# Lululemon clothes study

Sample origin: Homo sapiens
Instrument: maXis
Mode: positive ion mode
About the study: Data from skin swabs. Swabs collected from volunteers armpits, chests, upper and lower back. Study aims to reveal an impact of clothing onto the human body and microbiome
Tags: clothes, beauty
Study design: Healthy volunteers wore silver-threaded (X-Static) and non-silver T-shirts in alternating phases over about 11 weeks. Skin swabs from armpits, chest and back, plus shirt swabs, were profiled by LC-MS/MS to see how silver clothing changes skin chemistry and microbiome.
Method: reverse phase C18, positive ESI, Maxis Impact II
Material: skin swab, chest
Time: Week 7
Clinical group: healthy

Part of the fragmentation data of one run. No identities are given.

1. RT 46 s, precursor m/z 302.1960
302.1965 / 100
102.0900 / 31
202.1070 / 22
283.9575 / 17
184.1640 / 17
187.0780 / 17
226.9031 / 16
229.1375 / 16
227.1042 / 16
283.0052 / 16

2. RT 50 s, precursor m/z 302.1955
302.1960 / 100
202.1057 / 35
242.9939 / 22
107.0485 / 21
104.0939 / 15
128.1053 / 14
102.0958 / 13
155.0103 / 12
275.0189 / 12
157.0975 / 11

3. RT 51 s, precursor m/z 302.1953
302.1957 / 100
102.0927 / 22
215.1416 / 16
202.0930 / 13
157.0825 / 13
258.0750 / 11
240.0536 / 11
223.0619 / 10
188.0272 / 9
203.1305 / 9

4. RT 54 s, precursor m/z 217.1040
217.1043 / 100
200.0090 / 27
105.0367 / 26
192.9801 / 24
101.0564 / 23
97.0627 / 22
97.0999 / 22
198.9627 / 22
156.9551 / 21
207.0490 / 18

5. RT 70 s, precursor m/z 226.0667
226.0701 / 100
218.1140 / 23
183.0688 / 19
209.9537 / 19
168.0374 / 18
154.0474 / 18
118.0852 / 17
199.1991 / 16
165.1764 / 16
200.9879 / 13

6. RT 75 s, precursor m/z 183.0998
183.0987 / 100
141.9545 / 14
159.9702 / 13
142.9587 / 12
106.9621 / 11
148.9734 / 10
177.9801 / 9
109.0296 / 8
97.9655 / 8
151.1226 / 5

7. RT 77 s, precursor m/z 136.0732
136.0741 / 100
114.2476 / 14

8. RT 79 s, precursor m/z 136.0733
136.0738 / 100
89.0594 / 13
116.9691 / 12

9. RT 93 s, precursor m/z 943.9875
943.9948 / 100
717.2305 / 16
904.7833 / 15
941.8944 / 15
608.7520 / 12
796.6376 / 11
486.3188 / 10
709.7302 / 7
833.5231 / 6
238.8918 / 4

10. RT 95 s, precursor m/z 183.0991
183.0981 / 100
159.9695 / 46
177.9779 / 26
141.9592 / 23
172.9648 / 22
160.9714 / 19
111.1126 / 18
166.9869 / 18
97.9713 / 16
139.0803 / 13

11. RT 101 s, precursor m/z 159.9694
159.9696 / 100
141.9627 / 47
140.9655 / 31
144.0807 / 29
90.9485 / 27
101.1186 / 27
76.0365 / 25
143.9922 / 25
143.0999 / 24
84.9558 / 23

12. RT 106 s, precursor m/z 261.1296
261.1310 / 100
223.9702 / 15
139.0474 / 13
245.0161 / 13
123.0819 / 10
183.1145 / 10
248.0993 / 10

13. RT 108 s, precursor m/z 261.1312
261.1297 / 100
211.1182 / 18
214.1062 / 15
254.9529 / 14
190.9662 / 13
187.0021 / 13
132.1033 / 12
231.9106 / 12
219.1004 / 12
222.0848 / 12

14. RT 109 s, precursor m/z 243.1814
243.1851 / 100
155.0751 / 35
183.0692 / 32
123.1169 / 29
185.1524 / 28
221.9100 / 28
102.0953 / 25
197.0857 / 25
149.0928 / 20
183.0971 / 20

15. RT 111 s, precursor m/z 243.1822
243.1834 / 100
102.0905 / 48
173.1222 / 29
213.0818 / 28
102.0661 / 24
202.1034 / 19
224.0986 / 18
183.1066 / 17
103.0928 / 15
193.1383 / 15

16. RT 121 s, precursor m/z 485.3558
485.3591 / 100
102.0919 / 22
302.1954 / 12
285.0366 / 9
245.0538 / 9
302.2022 / 9
483.3843 / 9
144.1017 / 8
328.0864 / 8
97.0472 / 7

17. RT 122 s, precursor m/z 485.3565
485.3585 / 100
102.0911 / 22
302.1942 / 20
438.2093 / 18
477.7236 / 16
327.1343 / 13
128.1094 / 13
436.1814 / 13
184.1658 / 13
312.1706 / 13

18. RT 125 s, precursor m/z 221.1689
221.1698 / 100
183.0607 / 46
176.0587 / 41
185.0799 / 41
102.0899 / 38
180.9998 / 31
116.0726 / 28
211.0805 / 28
181.0508 / 27
205.1395 / 27

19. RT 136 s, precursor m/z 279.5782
268.0703 / 100
185.0812 / 77
277.0790 / 48
232.0634 / 35
268.1705 / 32
161.0186 / 31
201.0759 / 31
248.1000 / 30
144.9854 / 29
164.0475 / 29

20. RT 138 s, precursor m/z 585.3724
585.3752 / 100
302.2029 / 30
402.2346 / 27
262.0710 / 25
539.5877 / 25
512.8380 / 21
162.0714 / 20
407.1439 / 20
547.5551 / 19
102.0926 / 19

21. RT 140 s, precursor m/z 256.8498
256.8511 / 100
123.1163 / 73
102.0916 / 47
193.1408 / 47
202.1047 / 30
203.1062 / 19
228.1305 / 19
211.0979 / 15
128.1106 / 14
145.0469 / 14

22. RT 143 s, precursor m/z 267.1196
267.1206 / 100
225.0059 / 19
205.0342 / 17
123.0400 / 14
182.1271 / 13
189.0969 / 13
203.1281 / 13
181.0858 / 12
208.0537 / 12
225.1045 / 12

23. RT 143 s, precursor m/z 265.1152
183.8944 / 100
141.0934 / 78
245.9993 / 75
155.0007 / 72
182.1889 / 69
103.0968 / 67
199.0981 / 64
221.2251 / 64
181.0536 / 61
209.0862 / 61

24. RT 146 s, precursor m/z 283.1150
283.1163 / 100
265.1430 / 28
275.1115 / 14
138.0956 / 13
125.1028 / 12
177.0668 / 11
231.0923 / 11
267.9838 / 10
195.0914 / 10
167.1040 / 9

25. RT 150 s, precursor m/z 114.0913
114.0915 / 100
114.1157 / 12
113.8563 / 11

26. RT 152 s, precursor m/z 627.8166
627.8212 / 100
106.0496 / 25
110.0702 / 24
201.1245 / 21
469.7179 / 21
269.1490 / 18
512.2103 / 18
337.7072 / 17
199.0866 / 17
514.2541 / 17

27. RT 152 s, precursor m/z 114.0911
114.0917 / 100
113.0565 / 17
113.3871 / 16

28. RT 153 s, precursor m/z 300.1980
216.1236 / 100
300.2011 / 99
193.1390 / 57
123.1158 / 56
202.1069 / 56
102.0905 / 37
159.0667 / 22
115.0402 / 18
124.1199 / 17
103.0964 / 11

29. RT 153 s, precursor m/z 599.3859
599.3887 / 100
298.2035 / 29
102.0928 / 26
387.2683 / 22
412.9828 / 21
216.1216 / 19
369.1751 / 19
597.4753 / 19
202.1065 / 18
283.1679 / 17

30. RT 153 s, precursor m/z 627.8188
627.8167 / 100
582.8314 / 35
437.7887 / 31
547.6151 / 30
283.2036 / 29
130.1081 / 27
411.7170 / 26
251.0127 / 25
369.1789 / 24
553.1935 / 24

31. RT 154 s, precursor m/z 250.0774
191.1040 / 100
240.0819 / 80
221.1011 / 76
158.9905 / 73
219.0622 / 69
220.0241 / 65
205.0541 / 64
134.0445 / 56
178.9775 / 56
230.9564 / 55

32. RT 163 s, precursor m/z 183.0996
183.0973 / 100
172.0857 / 28
141.9592 / 26
167.1053 / 25
137.0606 / 21
165.0072 / 21
177.9527 / 19
113.9623 / 15
122.9889 / 15
166.9802 / 15

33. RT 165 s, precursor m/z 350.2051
202.1083 / 100
239.0866 / 85
216.1258 / 59
243.1462 / 51
324.2216 / 37
320.1196 / 32
162.0676 / 29
248.0679 / 29
101.0594 / 28
145.0785 / 28

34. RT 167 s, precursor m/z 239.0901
239.0890 / 100
120.0808 / 49
192.1029 / 34
194.1553 / 16
169.1260 / 14
103.0559 / 12
192.0577 / 11
121.0821 / 11
166.0886 / 11
185.0493 / 10

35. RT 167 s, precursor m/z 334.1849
334.1853 / 100
113.0589 / 23
247.1218 / 17
167.9316 / 16
203.0372 / 15
266.0641 / 15
159.0306 / 14
303.0687 / 14
275.0898 / 13
317.1694 / 13

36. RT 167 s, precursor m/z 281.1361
281.1354 / 100
167.0708 / 25
166.0761 / 24
95.0875 / 21
111.0036 / 21
229.1049 / 20
184.0699 / 19
262.9322 / 19
265.1424 / 19
185.1305 / 18

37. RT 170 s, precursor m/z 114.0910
114.0912 / 100
114.1199 / 17

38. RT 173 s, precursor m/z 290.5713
181.0500 / 100
288.0635 / 26
198.9771 / 25
211.1297 / 25
257.0750 / 25
185.1440 / 24
94.9807 / 22
176.9901 / 22
115.0557 / 21
179.0211 / 21

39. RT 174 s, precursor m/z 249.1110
249.1120 / 100
141.0886 / 22
135.0817 / 21
173.0960 / 20
117.1156 / 19
237.1072 / 18
95.0875 / 18
133.0985 / 18
145.0954 / 18
182.0410 / 18

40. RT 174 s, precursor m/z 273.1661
273.1696 / 100
181.0481 / 22
173.8304 / 17
205.0370 / 17
85.0396 / 16
217.0976 / 15
229.8953 / 15
151.0247 / 12
237.0612 / 12
213.0061 / 12

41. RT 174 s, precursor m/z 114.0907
114.0907 / 100
78.6107 / 4

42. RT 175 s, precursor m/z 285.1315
285.1330 / 100
130.0627 / 23
241.1600 / 22
150.0694 / 17
245.0693 / 17
259.0555 / 17
181.0509 / 16
205.1255 / 15
239.0185 / 15
95.0817 / 14

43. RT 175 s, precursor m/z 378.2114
378.2102 / 100
240.1776 / 28
265.1360 / 26
241.0085 / 25
275.1284 / 25
253.0761 / 25
309.0717 / 24
184.1672 / 23
323.8293 / 23
194.0722 / 22

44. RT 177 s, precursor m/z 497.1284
181.0500 / 100
198.1463 / 20
253.0833 / 19
325.0959 / 19
166.0887 / 19
239.1167 / 18
267.1560 / 18
343.1057 / 18
342.0872 / 17
489.0062 / 17

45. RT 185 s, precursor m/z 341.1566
341.1570 / 100
175.0428 / 22
295.1642 / 18
312.1213 / 18
283.1666 / 17
134.0929 / 17
107.0878 / 16
295.1916 / 15
247.0809 / 15
311.1194 / 15

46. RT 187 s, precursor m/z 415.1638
415.1627 / 100
245.0670 / 98
263.0809 / 72
227.0615 / 32
227.0845 / 23
246.0760 / 23
226.1223 / 16
121.0688 / 16
153.0211 / 14
209.0458 / 14

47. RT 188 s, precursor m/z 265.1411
265.1410 / 100
249.1452 / 24
203.0798 / 11
209.1086 / 10
161.0385 / 10
229.0476 / 9
230.1067 / 9
249.0801 / 9
208.9479 / 8
247.1875 / 8

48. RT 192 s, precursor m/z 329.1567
329.1570 / 100
293.1775 / 12
193.0800 / 12
309.0188 / 12
123.1181 / 10
197.1329 / 10
110.1031 / 9
283.1565 / 9
302.0015 / 9
327.1523 / 9

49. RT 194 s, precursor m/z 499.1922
499.1921 / 100
229.0597 / 16
181.0469 / 15
496.7127 / 15
485.7402 / 13
326.2059 / 13
318.1100 / 12
450.0360 / 12
497.1700 / 12
229.8983 / 12

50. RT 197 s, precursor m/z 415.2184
233.0788 / 100
167.0708 / 12
379.2447 / 12
149.1217 / 11
169.0430 / 11
281.1795 / 11
121.0905 / 10
261.0721 / 10
333.1844 / 10
413.2941 / 10

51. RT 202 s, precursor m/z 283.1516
283.1495 / 100
199.0952 / 15
101.0686 / 14
175.0588 / 14
270.0977 / 14
180.9598 / 11
239.0955 / 11
253.0773 / 11
261.0566 / 11
221.8595 / 11

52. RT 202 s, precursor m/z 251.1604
251.1609 / 100
92.0555 / 18
175.1300 / 18
187.0649 / 17
206.1507 / 17
242.0794 / 16
182.9396 / 16
246.0274 / 16
207.1040 / 15
217.0772 / 15

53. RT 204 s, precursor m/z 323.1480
323.1484 / 100
308.0979 / 45
299.3739 / 31
304.1375 / 29
99.0487 / 27
208.9998 / 26
237.0919 / 23
239.0985 / 23
321.1649 / 21
301.1373 / 21

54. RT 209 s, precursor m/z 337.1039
337.1030 / 100
219.0976 / 30
137.0610 / 24
271.1296 / 24
335.1819 / 23
255.0517 / 22
283.1669 / 22
262.1547 / 22
317.1057 / 22
97.0747 / 21

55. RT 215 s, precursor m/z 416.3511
416.3543 / 100
157.1225 / 19
233.0855 / 18
372.1882 / 18
383.4639 / 18
167.1091 / 16
269.0835 / 16
371.1087 / 16
161.0332 / 15
330.0979 / 15

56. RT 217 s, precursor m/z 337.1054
317.1186 / 100
337.1035 / 83
182.9975 / 30
219.0170 / 30
291.0400 / 25
185.0517 / 24
176.0295 / 22
170.0776 / 21
326.1279 / 21
185.0330 / 20

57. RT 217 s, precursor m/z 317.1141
317.1158 / 100
107.0492 / 27
291.0372 / 23
249.0269 / 16
267.0201 / 15
309.0541 / 15
131.0138 / 14
176.0362 / 14
185.0471 / 13
159.0012 / 12

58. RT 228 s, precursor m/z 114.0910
114.0920 / 100
113.7500 / 18

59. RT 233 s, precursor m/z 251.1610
251.1609 / 100
234.1603 / 18
123.0797 / 15
211.0835 / 14
230.0372 / 14
173.1326 / 13
239.0954 / 13
161.0031 / 13
117.0919 / 12
137.1332 / 11

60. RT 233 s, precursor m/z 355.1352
355.1366 / 100
234.0079 / 31
353.2716 / 29
311.0422 / 27
249.1545 / 26
254.1142 / 26
123.0377 / 25
145.1002 / 25
202.1018 / 25
108.0876 / 24

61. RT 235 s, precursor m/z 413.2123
413.2180 / 100
255.1091 / 36
235.0941 / 34
96.0845 / 31
304.1725 / 28
411.2335 / 28
334.3238 / 28
321.8794 / 26
357.2509 / 26
209.1641 / 25

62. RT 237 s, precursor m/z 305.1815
245.1518 / 100
246.1513 / 20
151.0792 / 18
266.0833 / 18
134.0121 / 16
121.1036 / 15
286.1433 / 15
124.0381 / 15
259.0551 / 13
263.9080 / 13

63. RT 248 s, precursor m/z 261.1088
180.9678 / 100
239.1108 / 100
245.0786 / 100

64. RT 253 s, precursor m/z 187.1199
187.1199 / 100
173.1166 / 10
134.9427 / 9
152.9542 / 6
125.1005 / 4

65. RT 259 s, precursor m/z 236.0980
236.1018 / 100
109.1023 / 29
209.0414 / 26
210.0546 / 25
107.0919 / 21
183.0391 / 21
227.0555 / 21
231.0561 / 19
97.1040 / 19
199.0669 / 18

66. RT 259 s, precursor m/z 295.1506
295.1494 / 100
90.9790 / 30
293.2103 / 29
153.0874 / 25
215.9634 / 24
103.0522 / 23
183.1011 / 23
111.0790 / 20
252.9155 / 20
279.1960 / 19

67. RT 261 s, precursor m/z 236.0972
236.0976 / 100
227.0606 / 45
228.0627 / 40
209.0512 / 36
189.1047 / 30
153.0946 / 29
97.0961 / 29
191.0348 / 29
171.0242 / 24
125.0946 / 23

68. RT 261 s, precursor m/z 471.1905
471.1910 / 100
301.0934 / 81
263.0811 / 53
245.0643 / 37
311.8748 / 35
96.0803 / 32
469.2480 / 29
375.7002 / 27
455.2663 / 27
152.9961 / 27

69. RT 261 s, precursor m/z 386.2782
386.2806 / 100
192.0767 / 37
363.1421 / 34
340.2766 / 32
136.0890 / 31
181.0908 / 28
342.2859 / 28
284.1587 / 27
364.2245 / 26
155.1094 / 26

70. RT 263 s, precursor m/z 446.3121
156.0778 / 100
110.0716 / 35
297.1318 / 27
133.0648 / 26
157.0827 / 21
177.0298 / 15
156.1062 / 13
255.8759 / 13
431.2358 / 13
324.3058 / 12

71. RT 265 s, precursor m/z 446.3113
156.0779 / 100
297.1285 / 25
228.9994 / 13
250.2245 / 12
313.1109 / 11
255.0579 / 11
297.1006 / 10
428.3315 / 10
369.2592 / 10
157.0807 / 10

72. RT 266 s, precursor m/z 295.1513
295.1511 / 100
239.1937 / 30
75.0447 / 26
272.8699 / 25
161.1343 / 23
157.1000 / 22
290.2136 / 22
273.1133 / 18
130.0943 / 17
99.0426 / 16

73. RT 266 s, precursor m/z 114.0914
114.0933 / 100
76.4277 / 18

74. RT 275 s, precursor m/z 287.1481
113.0601 / 100
205.1138 / 18
114.0667 / 17
213.1077 / 12
230.9410 / 12
254.1140 / 10
249.9408 / 10
122.0984 / 9
276.0637 / 9
229.1951 / 9

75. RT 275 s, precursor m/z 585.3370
585.3376 / 100
216.1215 / 74
159.0656 / 44
202.1094 / 42
371.2185 / 33
127.0078 / 27
163.1173 / 27
346.0323 / 26
551.0873 / 26
107.1187 / 25

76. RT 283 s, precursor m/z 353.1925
353.1955 / 100
334.2384 / 45
309.9086 / 33
167.0989 / 28
102.0720 / 26
255.1118 / 25
288.2020 / 25
350.9656 / 25
344.9958 / 23
264.9022 / 22

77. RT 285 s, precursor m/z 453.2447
453.2493 / 100
349.0544 / 35
141.0980 / 35
179.1079 / 30
304.1441 / 25
163.0766 / 24
377.1920 / 23
293.8654 / 22
334.2321 / 22
417.2509 / 21

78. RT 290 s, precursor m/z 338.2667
191.0901 / 100
268.1895 / 62
319.2227 / 57
91.0417 / 50
229.1290 / 50
209.1552 / 48
331.2210 / 48
121.0928 / 45
156.0785 / 45
251.1894 / 45

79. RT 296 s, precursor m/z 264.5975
133.0649 / 100
174.0691 / 19
221.0317 / 19
134.0692 / 18
234.9437 / 17
116.9883 / 17
174.0980 / 17
243.0434 / 16
251.0611 / 16
105.0669 / 15

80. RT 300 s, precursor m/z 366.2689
348.2552 / 100
366.2668 / 64
349.2567 / 35
110.0725 / 33
241.1472 / 32
278.1354 / 31
198.1098 / 28
210.1077 / 28
326.1767 / 27
308.9312 / 26

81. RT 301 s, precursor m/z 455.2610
455.2628 / 100
385.2148 / 16
203.0566 / 16
187.1478 / 15
86.0960 / 14
198.0900 / 14
258.1901 / 14
133.0638 / 13
215.1794 / 13
439.2847 / 12

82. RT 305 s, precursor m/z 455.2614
455.2617 / 100
453.1897 / 50
453.1300 / 11
360.1656 / 11
362.1525 / 10
257.0429 / 10
169.1180 / 9
319.1106 / 9
308.1896 / 9
200.0571 / 9

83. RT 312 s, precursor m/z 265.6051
133.0685 / 100
236.0911 / 100
249.1447 / 89
169.0506 / 84
95.0446 / 81
254.1010 / 81
120.0909 / 73
247.1088 / 73
135.0769 / 70
178.0379 / 68

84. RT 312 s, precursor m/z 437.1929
437.1957 / 100
303.1272 / 14
319.1155 / 14
435.2720 / 13
232.1591 / 12
245.0766 / 12
371.3264 / 12
110.0696 / 12
332.9189 / 12
265.1615 / 12

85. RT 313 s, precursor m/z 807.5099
393.3066 / 100
394.3128 / 35
290.2443 / 17
395.3177 / 16
268.2685 / 15
335.3011 / 11
291.2390 / 10
371.3242 / 10
506.9010 / 9
390.2952 / 8

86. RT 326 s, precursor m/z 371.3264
268.2644 / 100
269.2610 / 41
369.3036 / 32
329.6753 / 29
84.0810 / 28
285.1743 / 28
240.9281 / 28
247.0842 / 28
329.2451 / 28
161.0992 / 26

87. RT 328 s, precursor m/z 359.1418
341.1321 / 100
95.0504 / 40
173.1113 / 40
317.1013 / 39
323.1142 / 37
270.1460 / 32
341.1687 / 30
340.9458 / 29
206.0558 / 28
247.1963 / 27

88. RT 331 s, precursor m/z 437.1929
437.1940 / 100
389.2257 / 22
421.2097 / 22
310.0556 / 20
177.1621 / 19
301.2438 / 19
194.0523 / 18
273.1659 / 16
435.2727 / 16
209.0396 / 14

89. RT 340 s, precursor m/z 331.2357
271.2030 / 100
272.2059 / 31
329.1827 / 15
164.8338 / 13
123.0821 / 12
274.0956 / 11
239.1757 / 10
240.2981 / 10
302.9026 / 9
173.1171 / 8

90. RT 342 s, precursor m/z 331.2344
271.2031 / 100
150.0691 / 14
326.0077 / 14
260.1493 / 13
272.2016 / 12
179.1291 / 10
83.0215 / 9
315.2341 / 9
318.6746 / 9
329.2302 / 9

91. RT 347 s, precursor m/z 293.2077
293.2064 / 100
277.2130 / 48
257.2090 / 38
247.0307 / 32
141.1027 / 27
166.1015 / 27
275.1977 / 26
226.1062 / 25
247.0683 / 23
250.8704 / 20

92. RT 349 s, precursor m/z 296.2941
296.2943 / 100
243.1308 / 17
109.0972 / 15
194.9191 / 14
255.2392 / 13
280.2253 / 13
256.1404 / 13
262.9192 / 12
97.0648 / 11
177.0484 / 11

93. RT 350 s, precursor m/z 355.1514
355.1498 / 100
325.1821 / 29
109.1026 / 26
331.1950 / 23
277.2037 / 21
232.1325 / 20
142.9378 / 20
210.1157 / 20
316.1670 / 19
353.3096 / 19

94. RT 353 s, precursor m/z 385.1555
385.1553 / 100
367.1496 / 73
368.1475 / 71
305.2027 / 62
287.1894 / 60
133.0690 / 51
349.1359 / 36
327.2746 / 32
366.2798 / 30
325.2027 / 28

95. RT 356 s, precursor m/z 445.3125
445.3144 / 100
95.0877 / 20
434.3588 / 19
85.0996 / 19
227.0573 / 19
316.8369 / 18
318.6615 / 18
429.2811 / 17
301.1276 / 16
443.3082 / 16

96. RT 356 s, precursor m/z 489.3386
489.3433 / 100
209.1269 / 22
183.1151 / 18
317.2447 / 18
98.0604 / 18
219.1187 / 18
466.4836 / 17
162.0184 / 17
445.4944 / 16
132.0624 / 15

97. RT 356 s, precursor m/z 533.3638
533.3651 / 100
531.3043 / 23
499.3805 / 16
469.9741 / 16
498.0019 / 16
259.1202 / 15
287.0951 / 15
185.1337 / 14
217.1158 / 14
297.2695 / 14

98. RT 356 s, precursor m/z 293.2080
83.0236 / 100
277.0945 / 97
248.0593 / 93
254.8614 / 93
183.0747 / 90
255.1476 / 83
218.8976 / 79
225.0452 / 72
287.0816 / 72
227.2073 / 69

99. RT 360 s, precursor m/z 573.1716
573.1763 / 100
355.2992 / 17
298.1825 / 16
155.1095 / 15
109.1002 / 13
153.0479 / 13
336.0476 / 13
303.2036 / 12
461.2578 / 12
523.2802 / 12

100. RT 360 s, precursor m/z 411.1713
411.1755 / 100
331.2190 / 78
408.7882 / 26
254.9909 / 24
333.1625 / 23
112.0740 / 23
393.1748 / 23
359.1648 / 22
374.2312 / 22
255.1563 / 20

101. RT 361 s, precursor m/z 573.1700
573.1758 / 100
162.1347 / 29
125.0963 / 26
368.0128 / 26
171.0923 / 25
259.1613 / 24
206.0192 / 23
238.9723 / 23
257.8869 / 23
234.1238 / 23

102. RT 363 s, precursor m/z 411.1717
411.1676 / 100
331.2153 / 57
393.1565 / 50
409.2650 / 33
349.2100 / 30
261.1748 / 25
313.2070 / 22
321.8290 / 22
287.1938 / 21
224.1195 / 20

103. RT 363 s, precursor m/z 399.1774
399.1784 / 100
296.2939 / 59
130.0922 / 22
121.1016 / 20
241.0981 / 20
209.1668 / 19
383.2072 / 19
305.9949 / 19
342.6698 / 19
233.0585 / 18

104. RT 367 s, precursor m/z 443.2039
443.2037 / 100
441.1863 / 13
419.1810 / 11
190.1193 / 9
327.1484 / 7
333.0642 / 7
379.2366 / 7
101.0644 / 7
277.0073 / 7
142.9395 / 6

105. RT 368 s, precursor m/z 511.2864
511.2884 / 100
295.1649 / 38
239.1314 / 36
509.2743 / 31
189.1433 / 26
499.1077 / 26
359.2820 / 25
362.1111 / 25
449.1533 / 24
432.7611 / 23

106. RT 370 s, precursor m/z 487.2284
487.2303 / 100
407.2817 / 12
467.2651 / 9
359.2138 / 8
367.2775 / 8
133.0846 / 8
135.1163 / 7
171.1050 / 7
383.2708 / 7
419.2260 / 7

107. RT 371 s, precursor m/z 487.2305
487.2313 / 100
85.0920 / 6
471.2967 / 6
109.0587 / 6
233.1587 / 5
273.1747 / 5
407.2731 / 5
245.1346 / 5
367.2885 / 5
122.0699 / 4

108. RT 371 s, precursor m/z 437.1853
437.1883 / 100
383.1532 / 40
401.1699 / 37
383.1913 / 36
419.1714 / 35
121.0708 / 30
273.1432 / 28
375.2356 / 27
379.2990 / 27
415.9990 / 27

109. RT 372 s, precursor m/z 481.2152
481.2167 / 100
401.2567 / 28
241.1411 / 28
479.4009 / 25
97.1040 / 23
287.1864 / 21
377.2385 / 21
227.1436 / 20
306.2037 / 20
273.1432 / 19

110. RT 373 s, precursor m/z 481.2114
481.2171 / 100
419.2668 / 49
261.1682 / 25
401.2580 / 23
287.1916 / 20
331.2168 / 20
373.2380 / 18
335.1065 / 17
243.1571 / 16
294.2547 / 16

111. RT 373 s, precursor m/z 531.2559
531.2556 / 100
507.5247 / 11
387.2484 / 9
245.8740 / 9
133.0870 / 8
248.2153 / 7
285.9818 / 7
177.1172 / 7
409.3521 / 7
255.1882 / 7

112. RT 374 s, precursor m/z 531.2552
531.2563 / 100
529.3600 / 16
497.3603 / 9
413.2616 / 8
144.1110 / 7
189.1376 / 7
195.0608 / 7
105.0082 / 6
163.1452 / 6
283.1698 / 6

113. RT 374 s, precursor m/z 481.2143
481.2116 / 100
401.2592 / 37
331.2133 / 36
279.1793 / 29
261.1717 / 26
225.1498 / 23
419.2693 / 23
401.2267 / 20
381.1978 / 19
287.1831 / 19

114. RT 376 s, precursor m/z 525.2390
525.2415 / 100
331.2083 / 44
243.1601 / 37
445.2850 / 37
401.2570 / 29
494.3404 / 21
263.1935 / 20
479.4529 / 20
349.2204 / 19
243.1306 / 18

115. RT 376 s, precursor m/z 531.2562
531.2598 / 100
451.3651 / 7
133.0893 / 6
426.3060 / 5
427.3031 / 4
513.2657 / 4
411.3049 / 4
529.3516 / 4
97.0648 / 4
133.0732 / 4

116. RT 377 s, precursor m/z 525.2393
525.2433 / 100
445.2831 / 50
233.0756 / 38
375.2396 / 30
155.1816 / 26
278.0991 / 26
155.1047 / 25
369.1864 / 24
489.2531 / 24
511.1834 / 24

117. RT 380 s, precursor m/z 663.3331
663.3356 / 100
543.3837 / 35
349.1624 / 8
195.0582 / 7
559.3792 / 7
185.1332 / 7
335.1905 / 7
561.4282 / 7
99.0447 / 7
471.3337 / 7

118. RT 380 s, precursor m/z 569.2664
569.2654 / 100
419.2644 / 50
489.3239 / 36
241.1475 / 32
267.1273 / 24
525.2549 / 23
564.8940 / 22
303.1205 / 21
377.2502 / 21
483.1976 / 20
